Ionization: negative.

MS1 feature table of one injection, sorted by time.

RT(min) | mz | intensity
16.25 | 201.862 | 3.6e1
16.25 | 805.612 | 3.5e1
16.26 | 114.933 | 2.3e1
16.26 | 713.189 | 2.3e1
16.26 | 162.841 | 1.8e1
16.26 | 190.862 | 8.1e0
16.27 | 925.222 | 2.3e1
16.27 | 160.845 | 1.6e1
16.27 | 759.615 | 1.6e1
16.27 | 705.472 | 1.6e1
16.27 | 132.872 | 9.1e0
16.28 | 805.629 | 3.1e1
16.28 | 144.927 | 2.6e1
16.28 | 451.322 | 1.6e1
16.28 | 235.827 | 8.1e0
16.28 | 174.862 | 6.1e0
16.30 | 815.503 | 2.4e1
16.30 | 481.337 | 2.3e1
16.30 | 195.814 | 1.9e1
16.30 | 135.895 | 1.9e1
16.30 | 299.789 | 1.3e1
16.31 | 216.851 | 2.6e1
16.32 | 118.932 | 1.2e1
16.32 | 887.675 | 9.2e0
16.32 | 199.805 | 8.3e0
16.33 | 495.343 | 3.1e1
16.34 | 638.262 | 4.1e1
16.34 | 651.253 | 1.5e1
16.34 | 622.285 | 1.0e1
16.34 | 759.609 | 9.1e0
16.35 | 635.251 | 3.7e1
16.35 | 467.324 | 2.2e1
16.35 | 685.248 | 2.2e1
16.35 | 691.534 | 1.4e1
16.35 | 666.245 | 6.2e0
16.35 | 671.267 | 3.1e1
16.35 | 451.330 | 2.0e1
16.35 | 202.862 | 1.4e1
16.36 | 145.930 | 1.2e1
16.37 | 263.165 | 1.7e1
16.38 | 1006.455 | 1.5e1
16.38 | 705.509 | 9.0e0
16.38 | 1015.483 | 8.1e0
16.39 | 293.183 | 3.8e1
16.39 | 764.459 | 3.0e1
16.39 | 1007.457 | 2.7e1
16.39 | 184.866 | 2.3e1
16.39 | 971.538 | 2.1e1
16.39 | 957.536 | 1.9e1
16.39 | 102.940 | 1.5e1
16.40 | 927.483 | 2.4e1
16.41 | 848.449 | 4.2e1
16.41 | 887.475 | 2.7e1
16.41 | 929.476 | 1.1e1
16.41 | 160.919 | 9.1e0
16.41 | 806.625 | 2.5e1
16.41 | 691.527 | 1.5e1
16.41 | 667.516 | 1.4e1
16.42 | 406.273 | 2.6e1
16.42 | 118.924 | 1.8e1
16.42 | 102.945 | 1.7e1
16.42 | 164.841 | 8.1e0
16.43 | 915.441 | 8.1e0
16.44 | 467.330 | 1.9e1
16.46 | 125.931 | 2.7e1
16.46 | 497.328 | 1.6e1
16.46 | 669.496 | 8.9e0
16.46 | 178.839 | 8.1e0
16.46 | 469.796 | 4.2e0
16.46 | 234.822 | 2.7e1
16.46 | 763.574 | 1.7e1
16.46 | 222.842 | 1.3e1
16.46 | 153.871 | 7.1e0
16.46 | 142.936 | 7.1e0
16.47 | 467.319 | 2.4e1
16.48 | 749.442 | 9.1e0
16.49 | 195.812 | 2.4e1
16.50 | 201.860 | 3.4e1
16.50 | 709.565 | 1.0e1
16.51 | 485.275 | 2.5e1
16.52 | 162.841 | 2.0e1
16.52 | 759.621 | 1.4e1
16.52 | 902.676 | 2.2e1
16.53 | 524.336 | 2.7e1
16.53 | 714.203 | 1.1e1
16.53 | 160.916 | 1.0e1
16.54 | 613.464 | 3.1e1
16.54 | 125.927 | 2.3e1
16.54 | 553.269 | 1.3e1
16.54 | 510.350 | 8.1e0
16.55 | 669.463 | 3.4e1
16.55 | 925.235 | 2.9e1
16.55 | 120.997 | 1.7e1
16.55 | 197.853 | 1.1e1
16.55 | 445.302 | 9.1e0
16.56 | 197.811 | 2.6e1
16.56 | 670.477 | 1.6e1
16.57 | 136.895 | 3.4e1
16.57 | 234.820 | 3.0e1
16.57 | 198.867 | 1.2e1
